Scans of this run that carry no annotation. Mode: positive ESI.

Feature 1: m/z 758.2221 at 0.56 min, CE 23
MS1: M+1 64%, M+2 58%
strong (>30%): 299.0615 503.1066 429.0883 415.0363 359.0277 355.0693
medium (5-30%): 281.0509 239.0949 221.0844 149.0448 167.0554 758.2220 225.0432 341.0181 295.1050
weak (<5%): 312.3519 481.0797 203.1052 88.9780

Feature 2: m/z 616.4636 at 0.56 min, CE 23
strong (>30%): 214.5148 574.8193 148.2422 131.0869 190.0822

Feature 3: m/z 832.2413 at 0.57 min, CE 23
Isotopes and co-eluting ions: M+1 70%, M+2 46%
strong (>30%): 355.0694 299.0618
medium (5-30%): 239.0953 415.0350 429.0884 281.0517 221.0843 503.1073 506.4125 234.8194 639.8065 305.2635 225.0443 229.2885

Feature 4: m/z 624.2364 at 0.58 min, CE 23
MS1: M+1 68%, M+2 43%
strong (>30%): 484.7296 570.5551 123.0760 295.1047 185.8399 225.8527 361.2860 82.1179 107.0698

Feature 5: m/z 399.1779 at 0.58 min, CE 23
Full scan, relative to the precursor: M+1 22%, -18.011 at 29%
strong (>30%): 399.1778
weak (<5%): 172.8537 248.0680 168.9492

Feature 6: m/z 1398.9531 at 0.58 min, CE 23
strong (>30%): 871.8310 147.8982 271.0025 580.9667 365.6927 648.6224 534.3988 1370.4430

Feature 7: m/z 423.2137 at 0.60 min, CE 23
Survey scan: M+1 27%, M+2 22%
strong (>30%): 423.2133
medium (5-30%): 158.8486 157.8493 107.8445 161.9217 155.8936 63.9627 73.9884 67.9916

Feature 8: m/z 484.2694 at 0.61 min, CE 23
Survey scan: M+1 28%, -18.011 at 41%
strong (>30%): 484.2751 440.1912 71.0763 377.8760 180.0547 300.2947 79.9285 335.0865 111.1016 140.0706

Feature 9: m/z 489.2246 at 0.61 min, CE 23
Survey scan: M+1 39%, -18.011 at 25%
strong (>30%): 489.2242
medium (5-30%): 118.0405 59.0693 261.9893 254.7166 234.2664

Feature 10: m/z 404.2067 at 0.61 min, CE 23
strong (>30%): 134.8792 268.3240 85.0858 56.9421 334.3989 91.0145

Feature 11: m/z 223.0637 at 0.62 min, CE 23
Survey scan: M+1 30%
strong (>30%): 223.0635
medium (5-30%): 81.9100 50.0680

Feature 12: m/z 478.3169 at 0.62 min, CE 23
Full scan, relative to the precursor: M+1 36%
strong (>30%): 137.8882 110.0242 68.9399 68.0281 189.0700 96.9716 301.1143 57.0372 154.1925 89.0033

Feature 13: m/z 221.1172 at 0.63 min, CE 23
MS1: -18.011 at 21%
strong (>30%): 221.1171
medium (5-30%): 90.9766 53.9638 213.7577 51.0563

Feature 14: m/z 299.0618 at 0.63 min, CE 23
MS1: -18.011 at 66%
strong (>30%): 203.0850 299.0617
medium (5-30%): 80.0672 104.9308 154.0611 134.8661 66.9531 64.9367 201.0393 216.0728 67.9734 181.1230

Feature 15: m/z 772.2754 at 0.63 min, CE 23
strong (>30%): 518.6044 165.1838 358.4389 99.0221 96.1280 501.8768

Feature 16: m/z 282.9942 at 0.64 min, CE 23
strong (>30%): 97.9729 138.9023 77.0999 168.9174 62.9992 199.0688

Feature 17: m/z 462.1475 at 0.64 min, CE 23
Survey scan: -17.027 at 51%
strong (>30%): 157.9421 355.2813 262.0712 95.0792 371.9568 89.0300 285.9981 271.2131

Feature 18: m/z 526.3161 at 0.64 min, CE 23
strong (>30%): 136.1354 304.9037 180.8553 131.0831 291.7787 65.0881

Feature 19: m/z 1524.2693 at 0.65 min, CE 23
strong (>30%): 1265.5145 729.7902 1400.2986 239.0930 717.8198 251.2256 684.0074 225.4498 174.6674 264.6139 150.0235 357.5400 171.9700 340.9098

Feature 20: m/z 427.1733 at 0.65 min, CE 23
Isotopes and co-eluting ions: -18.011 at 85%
strong (>30%): 427.1706
medium (5-30%): 70.0162 198.0306 128.1651

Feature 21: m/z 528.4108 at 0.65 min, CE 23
strong (>30%): 113.1234 143.9639 71.8960 251.8748 410.3790

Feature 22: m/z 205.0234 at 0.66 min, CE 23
strong (>30%): 205.0233
medium (5-30%): 133.1442 88.9782

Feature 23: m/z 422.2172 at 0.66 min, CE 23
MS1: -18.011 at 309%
strong (>30%): 92.3173 162.4715 273.5205 172.7431 199.9131 391.1579 149.3354 66.8041 90.0623

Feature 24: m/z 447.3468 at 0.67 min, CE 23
strong (>30%): 361.0237 90.9307 429.1472 308.1389 410.6676 225.7951

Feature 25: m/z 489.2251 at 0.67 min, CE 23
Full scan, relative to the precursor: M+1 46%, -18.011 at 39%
strong (>30%): 267.7152 178.0418 221.7461 60.9863 75.9211

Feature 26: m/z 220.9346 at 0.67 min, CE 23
strong (>30%): 90.9768
medium (5-30%): 104.0978

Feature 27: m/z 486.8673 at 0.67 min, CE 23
strong (>30%): 85.4156 94.1141 477.5703 149.8020 85.5898 72.4864 90.2910

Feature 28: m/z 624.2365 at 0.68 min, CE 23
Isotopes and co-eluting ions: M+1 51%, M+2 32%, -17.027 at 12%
strong (>30%): 423.4329 102.8495 99.9565 209.7788 229.2398 181.9337 312.9217

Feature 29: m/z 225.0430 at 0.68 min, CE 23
strong (>30%): 225.0432 213.1337 175.7858
medium (5-30%): 178.0395 175.1181 112.8571 79.1037 188.1706 186.9774

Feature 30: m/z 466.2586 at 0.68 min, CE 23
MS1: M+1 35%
strong (>30%): 259.7440 325.9929 441.7843 95.9145 122.0769 94.9747

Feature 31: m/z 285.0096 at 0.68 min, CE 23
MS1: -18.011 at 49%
strong (>30%): 128.3883 63.2477 57.2741 120.6419 100.5337 138.7725 228.5454 219.3225 112.8660 174.6810

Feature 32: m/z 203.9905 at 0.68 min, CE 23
strong (>30%): 203.9905
medium (5-30%): 106.8655 50.0108 104.1030 176.1706

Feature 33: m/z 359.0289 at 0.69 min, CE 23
strong (>30%): 183.9432 98.3818 253.5569 170.7731 59.6755 53.3233 55.5960 85.8164 100.9785 94.3840

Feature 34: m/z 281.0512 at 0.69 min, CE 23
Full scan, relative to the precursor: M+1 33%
strong (>30%): 281.0509 229.0048 62.8291 224.6979 80.5247 74.1277 51.7381 76.5814

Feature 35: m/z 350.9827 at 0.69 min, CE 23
strong (>30%): 90.9767 282.9047 109.6593 67.6487 84.3314 114.4553 81.5637 50.1251 66.8480 94.8886

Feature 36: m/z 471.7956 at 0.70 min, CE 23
strong (>30%): 412.3203 367.0111 148.0549 106.0940 135.8506 289.7654

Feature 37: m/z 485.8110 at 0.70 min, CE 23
strong (>30%): 267.2021 173.7984 464.3763 116.0503

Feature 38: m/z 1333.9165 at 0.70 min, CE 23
strong (>30%): 1087.8140 804.9905 203.9325 781.8983 393.1159 1072.1775

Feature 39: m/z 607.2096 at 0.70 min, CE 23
strong (>30%): 157.9142 456.0754 304.3273 166.1395 414.0619 100.0296

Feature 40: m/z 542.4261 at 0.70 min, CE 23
strong (>30%): 58.0752 145.8751 156.8755 117.0058 131.1752

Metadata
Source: Homo sapiens
Acquired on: Thermo Orbitrap Exploris 240
Study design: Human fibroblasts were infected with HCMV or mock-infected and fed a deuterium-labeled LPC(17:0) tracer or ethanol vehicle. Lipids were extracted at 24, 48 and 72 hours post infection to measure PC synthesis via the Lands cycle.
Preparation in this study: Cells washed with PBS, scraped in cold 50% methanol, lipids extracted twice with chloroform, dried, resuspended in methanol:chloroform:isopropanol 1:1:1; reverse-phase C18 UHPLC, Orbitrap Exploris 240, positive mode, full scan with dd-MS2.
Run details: treatment: mock infection; time: 48 hours post infection; material: cultured fibroblast cells; strain: HFF-hTERT fibroblasts
Dataset: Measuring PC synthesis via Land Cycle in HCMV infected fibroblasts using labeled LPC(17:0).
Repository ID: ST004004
